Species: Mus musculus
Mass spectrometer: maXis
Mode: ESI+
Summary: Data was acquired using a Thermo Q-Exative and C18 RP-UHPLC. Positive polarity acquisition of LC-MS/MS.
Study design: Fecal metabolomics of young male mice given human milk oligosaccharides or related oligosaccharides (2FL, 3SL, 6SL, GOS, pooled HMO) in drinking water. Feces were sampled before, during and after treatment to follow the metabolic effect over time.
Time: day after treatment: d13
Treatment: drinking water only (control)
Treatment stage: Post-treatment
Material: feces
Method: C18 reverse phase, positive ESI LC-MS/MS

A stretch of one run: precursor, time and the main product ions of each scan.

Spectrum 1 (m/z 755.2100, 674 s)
172.111 <3.36>
380.258 <3.28>
395.270 <3.68>
409.279 <3.09>
419.274 <3.53>
424.784 <3.14>
453.309 <3.95>
467.326 <5.17>
511.358 <4.44>
511.855 <4.93>
554.385 <3.33>
621.446 <3.21>
706.176 <11.05>
706.515 <13.38>
706.841 <11.30>
707.184 <4.51>
707.509 <4.02>
755.210 <100.00>

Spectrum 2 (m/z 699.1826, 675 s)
117.096 <38.33>
175.139 <42.68>
186.130 <42.85>
313.213 <35.01>
342.233 <41.82>
351.736 <46.17>
371.260 <41.28>
380.259 <89.70>
389.265 <87.11>
409.284 <88.67>
438.303 <98.58>
438.808 <42.50>
447.312 <52.44>
467.328 <100.00>
496.351 <45.65>
505.351 <61.47>
525.371 <37.45>
525.868 <48.10>

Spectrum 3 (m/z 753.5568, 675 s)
175.142 <12.90>
179.123 <11.55>
215.151 <13.23>
361.230 <12.23>
363.233 <13.83>
453.820 <12.99>
482.831 <17.71>
496.346 <13.40>
511.364 <15.69>
525.367 <13.07>
611.429 <12.82>
621.440 <17.87>
706.178 <67.97>
706.514 <100.00>
706.848 <43.68>
707.174 <26.81>
707.517 <18.30>
751.196 <13.66>

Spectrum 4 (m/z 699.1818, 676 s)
117.093 <55.13>
175.140 <70.90>
313.213 <63.87>
380.261 <67.29>
389.267 <99.80>
409.284 <59.13>
409.786 <44.68>
438.303 <61.62>
438.808 <100.00>
447.309 <79.30>
467.327 <86.87>
467.826 <62.55>
496.352 <92.77>
505.357 <59.86>
525.872 <67.87>
554.392 <41.82>
563.397 <41.63>
679.495 <50.78>

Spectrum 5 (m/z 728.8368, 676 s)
342.230 <13.95>
397.226 <13.77>
641.949 <13.95>
689.418 <17.21>
689.475 <30.59>
701.170 <14.53>
705.583 <16.25>
706.171 <100.00>
706.510 <98.68>
706.589 <20.46>
706.849 <81.64>
707.175 <66.36>
707.512 <25.44>
725.450 <17.21>
725.747 <15.49>
725.855 <32.50>
726.178 <22.75>
726.523 <29.25>

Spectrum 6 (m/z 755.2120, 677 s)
389.264 <2.37>
390.271 <2.30>
395.267 <3.24>
424.290 <4.51>
438.815 <2.58>
466.823 <2.96>
482.332 <2.52>
496.348 <2.73>
511.355 <2.48>
651.463 <2.53>
706.172 <6.22>
706.508 <9.18>
706.844 <7.54>
707.180 <4.57>
707.510 <3.36>
707.848 <2.76>
737.536 <2.69>
755.212 <100.00>

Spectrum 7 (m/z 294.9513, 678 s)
114.964 <13.09>
115.969 <100.00>
116.975 <10.67>
117.965 <66.26>
118.964 <9.47>
119.957 <24.61>
126.967 <9.30>
133.980 <15.83>
134.979 <10.33>
138.015 <9.30>
149.105 <9.47>
150.961 <10.33>
172.090 <9.47>
211.958 <24.61>
218.040 <10.50>
229.022 <10.16>
229.967 <16.87>
231.964 <9.12>

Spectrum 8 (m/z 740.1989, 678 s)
175.139 <8.39>
335.220 <8.78>
351.240 <9.10>
373.256 <16.24>
389.268 <9.48>
460.315 <7.46>
467.822 <9.87>
489.341 <7.62>
489.844 <11.66>
505.357 <7.85>
518.364 <7.69>
525.381 <7.46>
549.369 <7.23>
706.524 <8.86>
721.535 <8.55>
725.815 <7.23>
737.552 <7.31>
740.200 <100.00>

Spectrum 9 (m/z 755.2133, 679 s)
357.242 <3.35>
366.240 <3.65>
395.269 <4.26>
409.281 <4.89>
424.288 <3.10>
438.308 <4.81>
453.311 <7.14>
467.324 <3.43>
511.352 <4.93>
554.391 <3.39>
569.397 <3.10>
706.177 <7.57>
706.509 <9.45>
706.848 <9.63>
707.185 <10.00>
707.516 <6.16>
737.531 <3.71>
755.211 <100.00>

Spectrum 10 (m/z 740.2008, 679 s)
157.133 <7.51>
161.124 <6.10>
343.228 <6.99>
344.228 <8.87>
375.250 <9.44>
402.771 <6.47>
409.283 <8.55>
431.302 <6.68>
431.798 <6.10>
438.304 <7.10>
518.364 <11.69>
554.383 <10.28>
561.398 <6.63>
576.406 <6.05>
583.905 <6.78>
607.423 <8.81>
734.740 <6.36>
740.201 <100.00>

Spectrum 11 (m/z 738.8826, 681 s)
313.218 <56.93>
380.261 <100.00>
389.270 <56.93>
402.279 <47.80>
431.298 <79.00>
438.307 <80.66>
460.317 <68.12>
460.835 <54.59>
467.329 <47.46>
489.843 <43.38>
491.341 <53.22>
497.352 <49.15>
518.883 <59.33>
525.369 <43.38>
547.382 <56.93>
665.473 <45.43>
723.513 <55.91>
736.759 <61.72>

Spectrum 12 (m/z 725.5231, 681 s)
82.086 <8.21>
331.228 <9.47>
351.236 <9.13>
379.260 <9.47>
380.255 <9.04>
400.277 <8.46>
447.307 <11.22>
467.325 <8.80>
496.351 <8.29>
525.872 <12.65>
583.427 <8.46>
612.947 <9.38>
706.176 <24.53>
706.512 <23.87>
706.849 <11.05>
707.189 <10.38>
721.850 <16.66>
725.525 <100.00>
